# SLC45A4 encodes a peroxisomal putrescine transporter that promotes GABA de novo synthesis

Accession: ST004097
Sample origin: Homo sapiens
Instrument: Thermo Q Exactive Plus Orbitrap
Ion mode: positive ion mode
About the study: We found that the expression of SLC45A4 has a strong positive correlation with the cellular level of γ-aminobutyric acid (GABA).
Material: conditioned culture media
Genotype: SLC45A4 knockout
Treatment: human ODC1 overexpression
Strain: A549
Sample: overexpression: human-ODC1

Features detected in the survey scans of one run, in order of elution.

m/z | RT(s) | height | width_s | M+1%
430.265 | 943 | 7.9e4 | 62 | -
175.119 | 943 | 7.8e4 | 49 | -
103.039 | 943 | 7.4e4 | 124 | -
386.239 | 943 | 6.9e4 | 170 | -
244.166 | 943 | 6.5e4 | 48 | -
503.330 | 943 | 5.6e4 | 33 | -
139.135 | 943 | 5.2e4 | 42 | -
183.113 | 943 | 4.8e4 | 27 | -
212.128 | 943 | 4.4e4 | 15 | -
127.050 | 943 | 4.2e4 | 9 | -
158.097 | 943 | 4.0e4 | 9 | -
131.082 | 943 | 5.2e4 | 82 | -
173.129 | 943 | 4.6e4 | 76 | -
128.107 | 944 | 4.2e4 | 11 | -
162.076 | 944 | 1.9e5 | 81 | -
123.085 | 944 | 8.6e4 | 150 | -
96.056 | 945 | 5.7e4 | 396 | -
115.062 | 945 | 4.7e4 | 29 | -
173.092 | 945 | 3.7e4 | 6 | -
240.108 | 945 | 5.4e4 | 36 | -
142.086 | 945 | 5.4e4 | 173 | -
318.264 | 945 | 5.3e4 | 264 | -
159.113 | 945 | 5.2e4 | 541 | -
473.301 | 945 | 4.5e4 | 4 | -
344.146 | 945 | 3.9e4 | 2 | -
302.269 | 945 | 3.8e4 | 3 | -
113.035 | 946 | 8.5e4 | 92 | -
132.077 | 946 | 8.1e4 | 114 | -
100.051 | 946 | 5.0e4 | 45 | -
203.053 | 946 | 4.9e4 | 15 | -
211.133 | 946 | 4.0e4 | 6 | -
171.113 | 946 | 4.0e4 | 5 | -
222.170 | 946 | 3.8e4 | 3 | -
182.081 | 946 | 5.1e4 | 95 | -
162.113 | 946 | 4.6e4 | 27 | -
302.197 | 946 | 4.0e4 | 3 | -
75.100 | 947 | 7.7e4 | 190 | -
187.144 | 947 | 5.2e4 | 32 | -
174.113 | 947 | 1.1e5 | 158 | -
192.123 | 947 | 8.7e4 | 384 | -
126.066 | 947 | 4.8e4 | 81 | -
189.123 | 947 | 4.7e4 | 20 | -
262.907 | 948 | 9.8e4 | 47 | -
128.071 | 948 | 8.8e4 | 158 | -
117.066 | 948 | 5.8e4 | 173 | -
143.056 | 948 | 9.7e4 | 75 | -
237.133 | 948 | 7.2e4 | 209 | -
148.060 | 948 | 6.3e4 | 80 | -
240.925 | 948 | 5.6e4 | 63 | -
117.030 | 948 | 4.7e4 | 36 | -
276.196 | 948 | 3.9e4 | 16 | -
146.081 | 948 | 1.1e5 | 147 | -
141.113 | 948 | 1.0e5 | 345 | -
144.066 | 948 | 4.9e4 | 69 | -
84.045 | 948 | 4.4e4 | 30 | -
237.164 | 948 | 4.0e4 | 6 | -
415.278 | 949 | 1.0e5 | 154 | -
222.062 | 949 | 1.0e5 | 28 | -
219.123 | 949 | 9.3e4 | 175 | -
158.056 | 949 | 5.7e4 | 70 | -
336.202 | 949 | 5.3e4 | 37 | -
120.102 | 949 | 4.3e4 | 7 | -
120.066 | 949 | 1.3e5 | 77 | -
159.076 | 949 | 7.0e4 | 81 | -
220.118 | 949 | 6.0e4 | 345 | -
146.092 | 949 | 5.9e4 | 37 | -
190.107 | 949 | 4.8e4 | 34 | -
182.139 | 949 | 3.8e4 | 4 | -
141.041 | 950 | 1.3e5 | 25 | -
221.139 | 950 | 8.9e4 | 509 | -
158.067 | 950 | 4.9e4 | 15 | -
201.123 | 950 | 4.5e4 | 33 | -
113.054 | 950 | 4.4e4 | 4 | -
90.055 | 950 | 2.0e5 | 113 | -
86.061 | 950 | 1.6e5 | 153 | -
322.186 | 950 | 1.6e5 | 146 | -
161.081 | 950 | 1.2e5 | 449 | -
132.066 | 950 | 5.9e4 | 152 | -
191.091 | 950 | 5.4e4 | 336 | -
266.124 | 950 | 5.1e4 | 91 | -
259.129 | 950 | 3.9e4 | 5 | -
178.072 | 950 | 3.8e4 | 5 | -
110.060 | 950 | 8.0e4 | 694 | -
145.061 | 950 | 7.7e4 | 90 | -
168.066 | 950 | 5.2e4 | 28 | -
370.244 | 950 | 5.1e4 | 114 | -
365.106 | 950 | 5.0e4 | 18 | -
167.118 | 950 | 4.5e4 | 21 | -
115.095 | 950 | 4.4e4 | 4 | -
246.170 | 950 | 3.8e4 | 4 | -
269.016 | 950 | 3.8e4 | 8 | -
180.087 | 951 | 7.7e4 | 81 | -
188.092 | 951 | 6.1e4 | 149 | -
85.040 | 951 | 7.6e4 | 138 | -
133.061 | 951 | 4.6e4 | 13 | -
214.983 | 951 | 4.0e4 | 10 | -
164.092 | 952 | 8.8e4 | 142 | -
98.061 | 952 | 6.2e4 | 170 | -
282.118 | 952 | 5.9e4 | 243 | -
161.092 | 952 | 4.7e4 | 20 | -
